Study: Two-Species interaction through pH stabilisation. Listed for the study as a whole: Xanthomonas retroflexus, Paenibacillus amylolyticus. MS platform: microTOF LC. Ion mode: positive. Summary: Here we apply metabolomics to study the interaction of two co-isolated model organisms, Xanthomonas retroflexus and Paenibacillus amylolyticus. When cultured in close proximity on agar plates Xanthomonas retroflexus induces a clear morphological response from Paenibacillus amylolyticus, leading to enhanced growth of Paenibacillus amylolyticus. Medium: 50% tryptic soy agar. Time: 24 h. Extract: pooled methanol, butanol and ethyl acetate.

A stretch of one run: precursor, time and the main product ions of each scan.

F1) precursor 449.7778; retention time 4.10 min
112.108 | 18.6
169.125 | 31.5
183.163 | 15.3
197.117 | 25.4
214.143 | 32.5
311.192 | 17.5
413.234 | 33.1
430.260 | 100.0
431.263 | 32.4
441.225 | 13.1

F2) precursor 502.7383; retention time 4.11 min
120.103 | 38.5
287.152 | 35.1
323.176 | 32.6
358.679 | 38.2
380.687 | 30.5
396.710 | 31.5
407.201 | 83.7
407.700 | 42.8
429.212 | 100.0
429.715 | 45.8

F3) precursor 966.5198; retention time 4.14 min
169.149 | 3.5
263.150 | 24.5
360.199 | 100.0
361.202 | 16.6
381.220 | 5.5
409.213 | 16.9
410.215 | 4.0
480.286 | 4.7
508.281 | 17.9
509.283 | 5.0

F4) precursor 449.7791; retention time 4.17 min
112.108 | 16.5
169.125 | 28.1
183.165 | 12.7
197.117 | 25.6
214.143 | 25.6
311.192 | 14.1
413.236 | 32.4
430.261 | 100.0
431.264 | 24.7
441.228 | 11.5

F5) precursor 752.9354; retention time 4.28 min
211.156 | 3.4
263.150 | 59.9
264.152 | 8.8
308.204 | 3.6
360.198 | 100.0
361.201 | 16.9
409.253 | 3.0
537.304 | 2.8
638.351 | 4.4
751.431 | 3.2

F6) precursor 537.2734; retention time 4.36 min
120.101 | 18.1
129.121 | 32.1
136.095 | 18.3
169.148 | 18.3
217.148 | 35.6
226.168 | 62.0
240.147 | 17.7
245.143 | 19.1
263.151 | 100.0
389.200 | 19.3

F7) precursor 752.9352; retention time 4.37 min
183.164 | 3.3
211.158 | 3.5
263.151 | 64.2
264.155 | 9.6
308.206 | 3.9
360.199 | 100.0
361.202 | 20.5
409.250 | 3.0
638.352 | 4.7
751.434 | 2.8

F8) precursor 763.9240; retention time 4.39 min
183.164 | 6.6
211.159 | 12.9
263.150 | 43.1
264.154 | 6.4
308.206 | 6.8
360.199 | 100.0
361.202 | 21.9
707.398 | 10.9
707.898 | 11.3
708.396 | 4.0

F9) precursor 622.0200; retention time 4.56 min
289.951 | 17.7
331.961 | 16.3
393.978 | 40.4
413.983 | 16.9
415.977 | 16.9
455.987 | 19.8
475.995 | 29.5
477.991 | 41.3
540.008 | 100.0
558.018 | 29.8

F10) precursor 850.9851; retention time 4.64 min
169.150 | 63.0
183.165 | 23.6
211.158 | 26.3
231.184 | 40.8
338.142 | 56.2
409.214 | 59.6
437.208 | 100.0
438.212 | 21.9
441.311 | 26.2
550.290 | 23.3

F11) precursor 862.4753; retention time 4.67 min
169.151 | 90.7
183.166 | 38.5
211.159 | 28.3
231.183 | 60.5
338.143 | 68.0
409.216 | 61.7
437.210 | 100.0
441.311 | 32.9
649.822 | 26.5
754.891 | 27.8

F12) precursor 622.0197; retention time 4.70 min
289.954 | 13.3
331.963 | 15.3
393.978 | 30.8
413.980 | 15.1
415.978 | 14.7
455.989 | 24.6
475.999 | 34.2
477.993 | 33.5
540.009 | 100.0
558.020 | 34.1

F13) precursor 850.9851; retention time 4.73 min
169.149 | 51.5
211.158 | 26.4
231.183 | 50.1
324.238 | 17.2
338.142 | 53.5
409.214 | 67.4
437.207 | 100.0
438.211 | 30.4
441.312 | 28.6
550.288 | 26.0

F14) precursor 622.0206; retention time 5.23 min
289.954 | 3.8
331.962 | 4.4
393.974 | 5.3
415.980 | 2.3
455.992 | 2.2
475.997 | 4.8
477.991 | 5.5
540.009 | 15.4
558.018 | 5.0
622.030 | 100.0

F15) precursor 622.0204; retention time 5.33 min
331.961 | 21.4
351.968 | 20.2
393.977 | 33.1
413.983 | 21.0
415.978 | 17.0
475.997 | 26.5
477.991 | 66.8
540.008 | 100.0
541.005 | 18.4
558.018 | 36.5

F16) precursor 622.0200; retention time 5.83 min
269.946 | 15.8
331.961 | 25.7
393.976 | 32.0
413.988 | 23.7
455.991 | 26.2
475.996 | 26.5
477.991 | 45.8
540.011 | 100.0
541.010 | 21.7
558.020 | 34.8

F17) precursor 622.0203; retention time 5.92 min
289.955 | 16.4
351.968 | 14.8
393.978 | 27.6
413.983 | 18.4
455.996 | 22.2
475.995 | 20.7
477.994 | 40.2
540.007 | 100.0
541.013 | 14.8
558.022 | 31.3

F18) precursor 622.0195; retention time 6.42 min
351.973 | 19.3
393.972 | 30.8
413.981 | 26.1
415.979 | 29.8
455.989 | 24.7
475.992 | 24.2
477.993 | 45.5
540.011 | 100.0
541.008 | 35.0
558.021 | 42.3

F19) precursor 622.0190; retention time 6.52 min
269.947 | 20.6
331.963 | 32.3
393.974 | 37.2
413.981 | 25.9
415.978 | 23.1
455.992 | 28.1
477.994 | 39.1
540.010 | 100.0
541.009 | 22.9
558.019 | 44.1

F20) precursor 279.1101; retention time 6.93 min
152.080 | 26.9
165.085 | 40.3
167.102 | 93.7
177.085 | 57.4
178.092 | 100.0
179.099 | 41.0
194.087 | 20.7
195.094 | 84.9
205.087 | 23.2
223.088 | 34.1

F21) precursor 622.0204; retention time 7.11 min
289.954 | 23.8
331.961 | 28.9
393.978 | 28.1
413.984 | 35.0
415.979 | 32.3
455.993 | 26.8
475.998 | 34.7
477.992 | 41.5
540.008 | 100.0
558.017 | 42.9

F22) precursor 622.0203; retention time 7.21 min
351.967 | 3.7
393.976 | 7.9
413.977 | 3.9
415.975 | 4.6
455.989 | 4.3
475.994 | 5.2
477.991 | 7.7
540.009 | 17.4
558.019 | 5.6
622.029 | 100.0

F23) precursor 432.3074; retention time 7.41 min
172.126 | 8.6
200.121 | 11.0
218.132 | 50.1
219.139 | 4.8
246.128 | 7.6
386.311 | 100.0
387.313 | 24.0

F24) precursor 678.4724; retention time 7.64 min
237.235 | 11.1
247.216 | 17.2
268.276 | 9.2
280.277 | 5.1
291.242 | 14.9
299.269 | 6.9
311.267 | 5.9
535.474 | 100.0
536.477 | 36.7
537.490 | 14.9

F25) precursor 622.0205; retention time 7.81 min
269.949 | 2.7
331.961 | 4.7
351.966 | 2.5
393.980 | 5.1
413.977 | 3.0
475.999 | 3.7
477.993 | 7.8
540.007 | 17.7
558.017 | 4.4
622.030 | 100.0

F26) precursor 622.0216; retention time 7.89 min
289.954 | 3.3
331.963 | 3.8
393.978 | 3.1
413.977 | 4.0
455.992 | 5.0
475.995 | 7.1
477.991 | 6.8
540.007 | 16.6
558.015 | 3.4
622.030 | 100.0

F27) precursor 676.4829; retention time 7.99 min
219.223 | 5.7
237.234 | 7.7
268.273 | 9.3
280.273 | 6.9
299.270 | 7.4
311.271 | 5.2
349.187 | 7.3
535.473 | 100.0
536.475 | 38.5
537.485 | 14.2

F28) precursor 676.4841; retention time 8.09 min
237.233 | 7.2
268.275 | 7.7
280.272 | 5.2
299.265 | 6.1
311.269 | 4.1
349.191 | 4.2
535.475 | 100.0
536.478 | 33.3
537.488 | 15.5
538.489 | 4.7

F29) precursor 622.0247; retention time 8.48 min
269.949 | 3.5
331.960 | 3.1
393.978 | 4.8
456.000 | 3.2
475.995 | 5.2
477.993 | 6.1
540.011 | 17.6
541.009 | 3.3
558.013 | 5.3
622.031 | 100.0

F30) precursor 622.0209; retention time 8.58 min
331.964 | 4.1
393.975 | 6.1
413.983 | 4.5
455.990 | 4.7
475.994 | 5.9
477.990 | 8.3
540.007 | 20.7
541.006 | 4.5
558.013 | 6.1
622.028 | 100.0

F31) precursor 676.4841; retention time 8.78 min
109.122 | 2.7
237.234 | 12.9
268.276 | 7.6
280.275 | 6.3
299.268 | 5.0
311.268 | 4.4
535.476 | 100.0
536.477 | 30.6
537.488 | 16.8
538.489 | 6.9

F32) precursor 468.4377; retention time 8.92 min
102.112 | 9.9
311.303 | 67.4
312.306 | 10.2
328.327 | 22.0
329.335 | 5.7
368.359 | 100.0
369.364 | 24.3
370.365 | 3.5
468.443 | 26.8

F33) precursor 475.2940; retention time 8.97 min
175.029 | 3.0
251.058 | 100.0
252.061 | 14.4
307.117 | 98.9
308.123 | 18.5
363.177 | 71.5
364.182 | 15.2
365.181 | 2.9

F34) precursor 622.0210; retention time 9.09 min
289.955 | 3.0
331.964 | 3.9
393.981 | 4.8
413.979 | 4.1
415.978 | 3.2
475.998 | 4.2
477.996 | 10.9
540.010 | 18.2
558.021 | 8.4
622.030 | 100.0

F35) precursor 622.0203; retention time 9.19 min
331.966 | 19.8
351.971 | 25.5
393.974 | 41.5
413.985 | 21.9
455.991 | 24.1
475.992 | 34.0
477.993 | 44.6
540.007 | 100.0
541.012 | 17.7
558.021 | 44.3

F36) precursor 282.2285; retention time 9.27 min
106.086 | 2.2
134.115 | 49.6
135.118 | 3.8
170.110 | 1.2
210.141 | 11.6
211.149 | 11.0
212.152 | 1.6
224.156 | 1.4
282.232 | 100.0

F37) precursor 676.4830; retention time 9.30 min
219.224 | 3.6
237.235 | 9.6
268.273 | 9.1
280.272 | 7.9
299.268 | 7.6
311.268 | 7.3
535.474 | 100.0
536.476 | 28.8
537.488 | 21.5
538.487 | 5.3

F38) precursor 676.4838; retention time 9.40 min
219.224 | 5.6
237.233 | 13.0
268.272 | 9.9
280.273 | 8.5
299.271 | 5.7
311.269 | 4.9
535.472 | 100.0
536.475 | 33.6
537.487 | 28.7
538.489 | 5.0

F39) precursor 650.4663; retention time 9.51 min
123.138 | 6.5
211.219 | 4.3
254.258 | 7.2
268.273 | 5.6
285.253 | 7.8
299.268 | 5.3
507.440 | 9.3
509.458 | 100.0
510.464 | 37.7
511.467 | 10.4

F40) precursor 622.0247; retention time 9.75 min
331.959 | 4.2
393.975 | 5.6
413.984 | 5.6
415.979 | 3.1
476.001 | 4.8
477.996 | 6.4
540.007 | 17.5
558.021 | 5.1
622.031 | 100.0

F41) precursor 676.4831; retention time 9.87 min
109.123 | 6.4
225.234 | 4.6
237.236 | 12.2
268.273 | 9.2
280.273 | 5.8
299.268 | 6.9
535.475 | 100.0
536.479 | 36.9
537.491 | 31.8
538.498 | 7.8

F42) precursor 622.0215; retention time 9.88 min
331.956 | 27.4
393.979 | 26.3
455.993 | 22.8
476.004 | 19.6
477.991 | 35.7
540.014 | 100.0
541.013 | 22.7
558.021 | 16.2

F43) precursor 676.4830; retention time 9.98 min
237.233 | 6.9
268.273 | 9.5
280.273 | 6.4
299.268 | 5.8
311.268 | 7.4
533.457 | 3.0
535.475 | 100.0
536.474 | 36.0
537.487 | 27.6
538.489 | 7.5

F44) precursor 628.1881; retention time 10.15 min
223.077 | 41.7
225.057 | 32.5
267.010 | 21.4
281.062 | 17.8
285.020 | 38.1
299.070 | 45.8
355.076 | 100.0
356.078 | 32.0
357.076 | 17.8
359.035 | 22.1

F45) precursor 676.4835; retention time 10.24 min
135.136 | 3.0
237.232 | 7.9
268.275 | 7.3
280.273 | 4.4
299.269 | 4.5
311.267 | 4.6
533.459 | 3.4
535.474 | 100.0
536.476 | 30.8
537.484 | 10.9

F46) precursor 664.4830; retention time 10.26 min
95.107 | 3.7
109.123 | 2.8
225.234 | 5.1
268.273 | 15.0
299.267 | 11.5
521.458 | 16.1
522.461 | 5.8
523.473 | 100.0
524.478 | 28.4
525.479 | 6.1

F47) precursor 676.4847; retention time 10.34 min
95.107 | 3.0
219.223 | 3.3
237.233 | 7.7
268.274 | 7.6
280.276 | 4.9
299.267 | 4.5
311.268 | 5.2
535.474 | 100.0
536.477 | 28.0
537.484 | 11.7

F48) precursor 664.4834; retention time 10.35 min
109.123 | 3.6
207.225 | 4.0
225.236 | 4.3
268.275 | 14.9
299.267 | 9.0
521.458 | 16.6
522.464 | 6.0
523.473 | 100.0
524.477 | 36.4
525.481 | 7.4

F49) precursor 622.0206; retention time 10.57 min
331.962 | 26.6
393.978 | 41.1
413.978 | 24.5
465.221 | 34.4
475.994 | 38.2
477.990 | 38.4
521.281 | 29.2
540.011 | 100.0
558.016 | 54.6
619.395 | 26.3

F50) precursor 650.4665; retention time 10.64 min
109.124 | 4.0
123.138 | 3.0
211.219 | 13.1
254.260 | 4.1
268.275 | 9.1
285.251 | 8.3
299.270 | 5.0
509.458 | 100.0
510.460 | 36.3
511.464 | 7.0

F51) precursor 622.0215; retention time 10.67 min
375.215 | 5.7
393.973 | 7.7
415.977 | 6.0
449.225 | 10.0
476.000 | 6.0
477.990 | 10.3
505.288 | 10.4
540.008 | 22.9
558.017 | 8.2
622.028 | 100.0

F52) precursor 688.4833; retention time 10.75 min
223.076 | 39.3
225.056 | 32.6
285.019 | 44.3
299.070 | 32.1
355.075 | 71.3
356.078 | 35.1
359.036 | 68.0
547.474 | 100.0
548.475 | 47.4
549.486 | 76.4

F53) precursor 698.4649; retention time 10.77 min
120.988 | 23.8
164.026 | 32.8
223.079 | 25.0
225.053 | 23.9
285.019 | 31.1
299.070 | 47.5
355.075 | 100.0
359.034 | 36.9
535.473 | 43.0
557.457 | 36.9

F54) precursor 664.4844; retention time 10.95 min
95.107 | 4.6
132.121 | 5.6
225.231 | 3.9
268.272 | 18.5
299.268 | 9.2
521.455 | 27.6
522.460 | 9.7
523.471 | 100.0
524.476 | 34.3
525.477 | 7.3

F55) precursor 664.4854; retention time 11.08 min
109.122 | 4.7
225.235 | 5.6
268.275 | 21.4
299.265 | 11.1
521.453 | 24.7
522.465 | 10.7
523.472 | 100.0
524.477 | 37.5
525.478 | 6.2

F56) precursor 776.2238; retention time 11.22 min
223.077 | 28.3
225.059 | 14.8
281.062 | 15.9
285.019 | 19.5
299.071 | 40.4
355.076 | 100.0
356.078 | 33.1
357.075 | 18.8
359.035 | 37.5
429.092 | 17.1

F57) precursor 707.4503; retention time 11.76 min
123.112 | 11.2
124.107 | 84.4
362.195 | 14.7
418.255 | 32.3
474.315 | 100.0
475.318 | 26.5
530.376 | 71.2
531.380 | 27.9
586.439 | 27.5
587.443 | 9.9

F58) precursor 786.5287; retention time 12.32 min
123.112 | 16.1
124.107 | 100.0
125.104 | 10.2
439.207 | 7.1
495.267 | 29.0
496.268 | 7.3
551.328 | 31.3
552.327 | 9.2
607.391 | 25.7
608.398 | 10.5

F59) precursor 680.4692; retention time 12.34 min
383.147 | 14.8
439.205 | 35.0
440.207 | 8.4
495.266 | 100.0
496.268 | 32.3
551.326 | 83.9
552.328 | 31.9
607.391 | 59.4
608.394 | 25.0
663.456 | 11.3

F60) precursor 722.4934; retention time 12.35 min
383.145 | 15.7
439.205 | 26.0
495.268 | 94.6
496.266 | 36.2
551.329 | 100.0
552.330 | 29.0
607.391 | 55.3
608.395 | 30.0
663.455 | 15.3
685.434 | 46.0
